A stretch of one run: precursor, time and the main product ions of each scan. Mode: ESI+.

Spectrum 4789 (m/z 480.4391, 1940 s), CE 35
462.200 100
456.673 59
442.257 64
436.852 42
433.962 24
388.180 38
384.426 45
352.176 58
326.079 67
297.077 47

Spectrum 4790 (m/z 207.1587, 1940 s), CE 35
189.144 10
178.960 3
161.131 2
151.031 100
145.036 32
133.030 62
88.965 24

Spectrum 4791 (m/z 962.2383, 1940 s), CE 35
801.663 100

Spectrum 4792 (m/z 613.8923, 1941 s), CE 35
597.379 40
578.325 54
530.735 68
526.273 89
501.141 54
357.129 58
355.924 97
345.191 100
304.989 62
269.936 40

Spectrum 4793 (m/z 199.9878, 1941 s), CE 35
183.017 11
182.029 5
180.954 3
158.916 100
111.048 3
108.007 2
97.918 2
95.984 2
83.004 4

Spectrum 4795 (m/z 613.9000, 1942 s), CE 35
595.365 77
438.267 38
411.178 65
358.009 100

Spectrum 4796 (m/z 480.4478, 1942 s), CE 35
464.077 29
463.205 35
462.353 100
439.100 64
435.194 41
421.944 29
398.982 49
384.190 20
323.212 40
193.019 22

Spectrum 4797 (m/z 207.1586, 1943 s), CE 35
189.051 12
163.086 2
161.129 3
151.078 100
145.085 31
133.091 48
89.023 21

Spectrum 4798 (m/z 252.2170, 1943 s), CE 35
235.023 2
234.098 25
228.906 7
224.158 4
216.155 3
210.875 41
207.109 100
196.114 4
178.948 2
151.091 3

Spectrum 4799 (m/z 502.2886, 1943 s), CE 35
484.197 45
474.103 14
468.705 12
466.269 44
465.334 100
456.905 32
456.112 20
446.969 17
442.708 91
439.081 35

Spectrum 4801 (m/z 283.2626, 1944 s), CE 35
265.207 100
247.155 52
241.134 9
163.170 12
149.038 15
135.057 19
120.986 7
109.126 13
96.946 8
94.974 16

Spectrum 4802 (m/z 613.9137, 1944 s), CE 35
595.919 49
595.008 32
578.084 52
567.426 100
487.519 45
221.957 49

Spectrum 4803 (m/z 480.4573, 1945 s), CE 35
464.749 14
463.241 79
461.977 100
436.444 52
435.040 22
420.975 14
363.148 17
312.825 31
282.701 17
183.061 18

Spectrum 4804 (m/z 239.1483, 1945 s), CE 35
221.119 14
198.026 4
195.193 11
177.113 21
151.080 11
133.066 100
119.062 3
109.106 3
94.959 2
89.004 43

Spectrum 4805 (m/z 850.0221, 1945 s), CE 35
831.845 100
748.283 90

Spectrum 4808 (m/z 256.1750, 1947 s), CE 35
239.115 100
238.042 11
220.276 5

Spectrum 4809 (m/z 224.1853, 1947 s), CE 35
208.128 9
207.043 100
206.069 8
200.832 4
182.858 61
178.014 5
165.068 3

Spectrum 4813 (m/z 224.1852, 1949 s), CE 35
208.175 13
207.113 100
206.166 15
182.868 70
177.866 3
173.980 2
164.913 4

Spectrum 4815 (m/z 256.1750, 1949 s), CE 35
239.198 100
238.204 23
220.264 5
215.049 7
192.976 2
158.169 2
130.064 4

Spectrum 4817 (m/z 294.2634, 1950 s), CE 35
275.923 4
252.840 3
249.073 100
172.970 3

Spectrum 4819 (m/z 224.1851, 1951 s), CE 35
208.129 13
207.107 100
206.154 11
200.936 6
182.883 65
177.936 2
165.063 4

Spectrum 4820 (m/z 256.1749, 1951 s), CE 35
239.127 100
220.224 2
214.846 7
211.240 3
131.079 4
130.174 5

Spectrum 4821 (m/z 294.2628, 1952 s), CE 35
277.048 3
275.920 2
252.887 2
249.038 100
235.176 2
172.965 3

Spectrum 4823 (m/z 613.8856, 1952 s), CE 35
572.435 38
522.054 46
356.122 40
303.974 80
250.967 100

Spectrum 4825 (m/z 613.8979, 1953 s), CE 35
604.427 100
595.729 19
584.872 27
572.906 32
373.084 19

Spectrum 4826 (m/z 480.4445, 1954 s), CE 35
464.522 46
462.887 60
462.142 72
450.285 56
439.967 55
434.039 100
420.328 61
417.757 53
407.805 50
367.957 55

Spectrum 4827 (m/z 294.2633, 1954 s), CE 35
276.197 4
253.134 2
249.010 100
230.990 2

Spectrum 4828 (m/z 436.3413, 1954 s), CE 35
419.938 3
418.979 9
395.986 5
391.974 100
391.248 27
378.251 2
287.022 2

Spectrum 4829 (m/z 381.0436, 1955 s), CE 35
363.123 100
362.161 16
352.421 18
339.862 37
335.167 54
322.002 15
283.064 13
279.277 14
265.298 19
250.990 25

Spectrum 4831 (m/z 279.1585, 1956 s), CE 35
261.099 7
237.962 2
233.033 2
222.985 2
204.772 100
203.003 2
148.995 26

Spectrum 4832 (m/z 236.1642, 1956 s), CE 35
221.144 4
166.092 100
150.984 8

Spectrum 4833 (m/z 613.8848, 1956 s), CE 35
605.160 100
598.995 74
595.706 41
567.753 34
357.194 17

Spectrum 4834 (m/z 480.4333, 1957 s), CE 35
465.735 52
462.217 78
435.109 61
433.915 100
421.669 39
391.042 39
351.264 33
315.984 26
259.170 24

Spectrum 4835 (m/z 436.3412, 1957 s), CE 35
423.040 3
420.096 4
419.028 5
402.002 3
395.918 5
392.073 100
391.163 22
378.178 4
350.868 5
299.949 3

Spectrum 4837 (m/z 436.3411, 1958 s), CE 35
418.109 3
390.939 100
149.134 3

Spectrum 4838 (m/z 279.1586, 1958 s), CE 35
261.210 6
223.044 2
204.783 100
166.933 3
148.997 26

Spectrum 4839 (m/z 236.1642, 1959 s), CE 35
221.143 3
166.003 100
151.052 9

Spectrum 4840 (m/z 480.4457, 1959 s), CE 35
470.865 47
463.481 30
462.871 33
462.252 53
438.239 25
422.823 44
421.139 100
420.134 93
406.110 30

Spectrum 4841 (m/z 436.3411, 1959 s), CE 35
419.446 2
410.224 4
395.795 12
392.053 100
390.936 16
378.876 2
351.067 2
336.927 3
323.194 3
282.255 2

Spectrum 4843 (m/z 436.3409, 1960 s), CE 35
391.145 100
390.467 22
278.937 2
260.278 2
167.095 3
148.983 4

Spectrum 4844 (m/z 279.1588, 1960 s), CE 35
261.175 5
204.870 100
167.019 3
148.963 25

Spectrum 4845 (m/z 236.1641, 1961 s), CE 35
221.112 3
165.957 100
151.023 10

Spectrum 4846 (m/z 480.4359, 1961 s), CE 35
468.774 100
464.191 42
462.662 80
444.220 45
441.942 91
439.498 57
435.216 83
420.967 82
412.323 36
350.128 53

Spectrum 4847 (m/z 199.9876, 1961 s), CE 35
183.056 8
182.084 5
181.155 3
158.937 100
111.036 4
97.998 2

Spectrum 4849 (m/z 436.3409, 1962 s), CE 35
391.100 100
390.419 11
278.873 2
148.983 3

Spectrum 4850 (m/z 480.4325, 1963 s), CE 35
471.875 66
461.717 75
453.140 26
438.988 100
435.068 26
434.106 93
421.770 33
406.129 47
367.040 29
306.365 32

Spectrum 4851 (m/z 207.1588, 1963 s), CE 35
189.102 10
166.004 3
150.986 100
145.067 30
133.062 43
122.985 2
88.944 18

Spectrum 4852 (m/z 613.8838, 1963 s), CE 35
605.484 100
597.241 29
596.044 83
577.915 56
571.829 51
555.045 44
520.391 25
478.005 99
398.699 56

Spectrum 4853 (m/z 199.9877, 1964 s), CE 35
183.017 7
182.076 5
163.157 3
158.956 100
112.125 3
108.003 2

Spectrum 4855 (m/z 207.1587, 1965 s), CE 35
189.114 9
166.034 4
161.110 2
150.966 100
145.017 30
133.063 49
107.032 2
88.916 22

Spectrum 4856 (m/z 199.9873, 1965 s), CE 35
183.112 9
182.055 4
158.926 100
111.965 3
110.865 5
95.080 2
83.987 2
83.057 2

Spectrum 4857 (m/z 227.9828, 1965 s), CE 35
211.145 2
210.227 6
191.162 5
186.914 100
185.163 2
94.977 3

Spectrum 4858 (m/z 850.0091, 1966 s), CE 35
832.643 26
785.709 100
496.211 56

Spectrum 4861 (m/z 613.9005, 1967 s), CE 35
552.573 79
416.711 100
356.187 55

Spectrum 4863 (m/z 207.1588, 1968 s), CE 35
189.178 10
178.975 2
163.212 2
151.070 100
145.060 32
133.029 57
119.090 2
107.006 5
97.025 2
88.955 25

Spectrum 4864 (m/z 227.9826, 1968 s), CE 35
211.265 3
210.193 8
209.160 8
191.142 3
186.978 100
182.059 2
171.102 3
170.087 2

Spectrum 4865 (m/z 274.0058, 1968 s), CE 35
256.089 100
255.201 79
245.264 39
232.963 55
217.110 52
214.858 39
203.194 29
189.232 28
177.139 29
94.907 33

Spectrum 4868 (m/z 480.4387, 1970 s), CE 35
463.270 100
462.527 84
434.336 65
424.363 44
420.089 61
371.891 71
361.009 47
267.986 62
196.116 44
154.971 52

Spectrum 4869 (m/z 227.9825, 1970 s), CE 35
210.133 9
209.185 5
186.889 100

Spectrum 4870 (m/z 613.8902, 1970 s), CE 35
595.998 38
588.687 36
570.885 34
552.737 60
532.915 79
467.139 69
418.067 29
405.108 29
356.240 89
282.107 100

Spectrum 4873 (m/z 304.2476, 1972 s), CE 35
287.121 78
276.033 5
268.158 7
263.757 8
262.909 100
259.142 11
258.038 24
241.185 17
218.824 8
199.157 11

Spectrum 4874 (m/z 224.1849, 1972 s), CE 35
208.002 11
207.108 100
206.066 9
200.763 4
182.924 69
177.924 3
165.075 2

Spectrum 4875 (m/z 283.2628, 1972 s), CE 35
265.163 100
247.311 48
165.060 7
163.108 8
149.024 14
137.002 8
135.047 13
121.124 8
108.962 10
95.057 16

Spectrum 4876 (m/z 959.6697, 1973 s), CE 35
939.717 30
896.736 100
785.451 91

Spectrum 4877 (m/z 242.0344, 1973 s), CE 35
224.180 100
223.104 65
205.122 15
200.998 92
196.047 15
177.173 9
163.055 10
148.900 19
97.134 15
80.992 14

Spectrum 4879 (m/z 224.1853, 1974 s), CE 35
208.082 9
207.059 100
206.081 8
200.800 4
182.935 69

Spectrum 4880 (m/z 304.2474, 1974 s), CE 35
294.769 9
286.885 100
285.957 26
280.923 6
262.825 34
258.783 4
245.181 4
199.156 10
182.820 4
150.081 3

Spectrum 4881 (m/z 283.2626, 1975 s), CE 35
266.926 10
265.222 100
247.159 42
165.055 10
149.100 22
137.066 9
135.085 27
121.017 10
109.030 14
95.025 19

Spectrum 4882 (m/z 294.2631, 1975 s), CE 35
276.207 5
252.772 3
249.098 100

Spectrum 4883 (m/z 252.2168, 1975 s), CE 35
234.860 4
234.000 21
229.030 3
210.912 26
207.111 100
192.789 2
182.154 3
164.136 3

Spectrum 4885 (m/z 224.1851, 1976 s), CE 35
208.118 9
207.018 100
200.837 4
183.042 55
177.942 2

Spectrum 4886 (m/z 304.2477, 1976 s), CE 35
286.994 100
286.202 62
281.002 9
262.740 69
258.709 15
248.101 5
244.996 4
228.057 8
183.033 4
105.130 9

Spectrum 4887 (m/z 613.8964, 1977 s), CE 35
597.091 23
596.150 26
585.745 100
567.891 15
557.753 17
527.706 15
511.124 15
507.912 21
415.065 12
271.021 13

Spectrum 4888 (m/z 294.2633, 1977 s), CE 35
276.104 5
249.086 100

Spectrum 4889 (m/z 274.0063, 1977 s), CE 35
256.949 47
255.997 88
255.258 48
232.850 53
211.017 30
203.152 100
188.942 27
176.853 28
163.197 20
132.828 18

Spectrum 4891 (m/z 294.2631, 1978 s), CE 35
276.186 3
253.024 3
249.102 100
238.140 2
173.216 2

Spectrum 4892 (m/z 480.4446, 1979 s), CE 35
462.979 56
461.993 68
456.726 46
454.735 26
438.770 100
414.990 40
410.037 61
384.751 40
378.274 81
367.941 93

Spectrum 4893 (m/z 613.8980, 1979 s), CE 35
597.357 26
595.921 64
448.842 40
372.313 100
357.176 87
313.211 53

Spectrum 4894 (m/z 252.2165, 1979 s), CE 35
235.915 3
234.790 2
234.066 17
210.873 22
207.124 100
196.067 4
193.060 2
116.015 2

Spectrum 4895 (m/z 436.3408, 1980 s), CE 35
420.130 3
419.046 7
392.004 100
391.223 22
355.224 3
298.208 2
280.164 4

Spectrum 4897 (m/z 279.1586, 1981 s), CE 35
261.312 11
243.179 5
233.073 3
221.205 4
205.040 100
167.038 6
149.031 35

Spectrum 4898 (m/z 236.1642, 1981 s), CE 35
221.064 4
180.054 2
166.042 100
150.933 10

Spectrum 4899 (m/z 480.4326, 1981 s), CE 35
471.514 43
461.806 33
458.764 79
453.124 36
444.040 100
439.274 87
433.772 24
391.975 18

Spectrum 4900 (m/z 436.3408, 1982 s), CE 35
418.974 10
392.139 100
390.448 2
364.937 2
345.981 2
279.948 3

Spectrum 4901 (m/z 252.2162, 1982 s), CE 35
235.168 6
234.013 26
224.033 5
217.038 4
216.201 3
211.054 27
207.110 100
205.993 4
172.186 3
151.188 4

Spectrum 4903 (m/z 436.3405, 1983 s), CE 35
391.034 100
390.389 13
279.052 4
148.908 5

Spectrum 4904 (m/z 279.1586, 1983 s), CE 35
261.259 8
221.255 3
204.944 100
204.218 11
148.983 30

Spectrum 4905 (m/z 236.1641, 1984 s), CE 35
221.221 3
166.029 100
151.045 7

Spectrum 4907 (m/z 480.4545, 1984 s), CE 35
464.717 100
463.249 50
443.284 57
442.150 29
439.471 54
433.865 27

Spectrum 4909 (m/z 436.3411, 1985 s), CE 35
390.977 100
278.762 3
148.930 3

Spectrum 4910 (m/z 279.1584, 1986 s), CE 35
261.086 5
237.953 2
204.984 100
203.201 2
167.009 3
149.032 31

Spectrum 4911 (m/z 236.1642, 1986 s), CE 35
221.130 3
166.019 100
151.100 10

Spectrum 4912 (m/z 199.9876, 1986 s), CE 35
183.103 12
182.070 5
181.141 5
158.904 100
122.029 2
112.084 2
111.091 4
98.013 3
97.010 3
83.985 2

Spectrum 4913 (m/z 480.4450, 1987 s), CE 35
463.296 56
461.866 100
455.000 28
444.542 28
435.172 20
434.508 34
420.088 52
407.139 21
382.308 34
258.711 43

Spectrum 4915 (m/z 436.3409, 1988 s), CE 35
391.014 100
148.913 4

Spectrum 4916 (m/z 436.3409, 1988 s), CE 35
421.063 2
419.202 6
400.840 3
392.011 100
391.173 45
150.003 2

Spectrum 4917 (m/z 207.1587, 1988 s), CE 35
189.094 10
165.995 3
151.095 100
145.018 36
133.071 52
119.080 3
88.978 25

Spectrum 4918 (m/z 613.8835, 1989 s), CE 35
567.806 100
551.366 23
530.036 47
344.715 41
269.220 19

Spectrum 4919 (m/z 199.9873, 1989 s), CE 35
183.048 6
181.987 5
158.826 100
110.883 4
97.967 2
96.987 2

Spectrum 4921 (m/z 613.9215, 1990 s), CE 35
604.680 63
596.919 100
596.174 78
572.920 42
517.817 78
516.211 34
448.266 94
354.793 45
302.994 34
270.108 71

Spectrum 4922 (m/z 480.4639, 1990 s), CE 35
463.111 100
439.877 55
422.078 30
417.140 37
365.202 36
336.149 61
282.070 30

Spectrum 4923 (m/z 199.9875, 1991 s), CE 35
183.043 7
181.941 5
181.091 5
158.896 100
111.105 3
97.959 2
83.015 3

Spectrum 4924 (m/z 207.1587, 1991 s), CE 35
189.137 11
179.063 3
165.988 4
150.997 100
144.963 34
133.055 47
123.154 3
101.008 3
88.982 25

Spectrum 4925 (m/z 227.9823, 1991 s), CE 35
211.157 5
210.138 10
209.224 11
191.156 4
186.986 100

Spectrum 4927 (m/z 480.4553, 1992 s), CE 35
465.761 24
462.891 100
461.887 38
438.675 58
428.052 13
390.176 75
372.661 23
355.241 34
341.348 24
306.180 41

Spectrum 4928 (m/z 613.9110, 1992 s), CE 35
597.485 73
587.964 41
577.900 100
576.312 72
572.850 49
554.988 44
300.974 39

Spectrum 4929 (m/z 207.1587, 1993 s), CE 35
189.078 14
166.056 3
161.136 3
151.068 100
147.093 3
144.955 37
133.026 67
123.014 2
106.962 4
88.987 21

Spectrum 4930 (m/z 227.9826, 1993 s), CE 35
210.149 14
209.197 15
191.097 3
186.937 100
168.999 4
135.042 3
121.019 2

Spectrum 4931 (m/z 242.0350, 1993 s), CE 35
224.167 50
223.097 36
218.996 10
200.899 100
178.221 8
163.020 12
149.146 15
134.975 10
108.993 12
95.110 11

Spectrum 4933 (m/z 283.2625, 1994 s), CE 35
265.194 100
247.192 37
241.203 12
191.124 10
163.091 10
149.075 14
135.065 13
120.974 8
109.015 11
95.069 18

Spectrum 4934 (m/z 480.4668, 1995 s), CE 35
462.950 24
462.076 100
454.736 21
439.148 37
434.143 49
381.246 19

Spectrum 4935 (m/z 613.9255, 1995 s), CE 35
596.000 77
580.138 27
577.845 100
572.830 29
570.249 35
567.993 23
486.186 31
374.399 20

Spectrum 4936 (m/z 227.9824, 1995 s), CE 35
211.251 3
210.124 17
209.157 17
193.001 3
192.105 3
191.099 3
186.891 100
181.132 2

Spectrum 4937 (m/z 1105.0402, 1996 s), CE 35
848.397 71
825.352 100

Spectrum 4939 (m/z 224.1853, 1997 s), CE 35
208.046 6
207.002 100
200.847 3
182.907 52
177.843 4
165.057 2

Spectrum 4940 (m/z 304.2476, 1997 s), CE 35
287.256 39
280.688 19
268.286 4
263.930 8
262.814 100
259.240 14
251.893 4
234.128 4
217.973 5
199.077 21

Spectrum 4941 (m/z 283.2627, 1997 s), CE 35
267.110 7
265.242 100
247.279 45
241.155 10
177.192 9
149.005 14
135.115 17
121.051 10
109.048 14
94.961 16

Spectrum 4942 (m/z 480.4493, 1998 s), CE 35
462.779 100
439.041 65
435.270 31
434.109 70
391.456 46
389.983 32
372.343 44
360.295 26
335.879 33
314.742 41

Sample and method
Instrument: LTQ-FT (Thermo Fisher Scientific)
Run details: blank injection
Data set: LC-MS analysis of parsley
Accession: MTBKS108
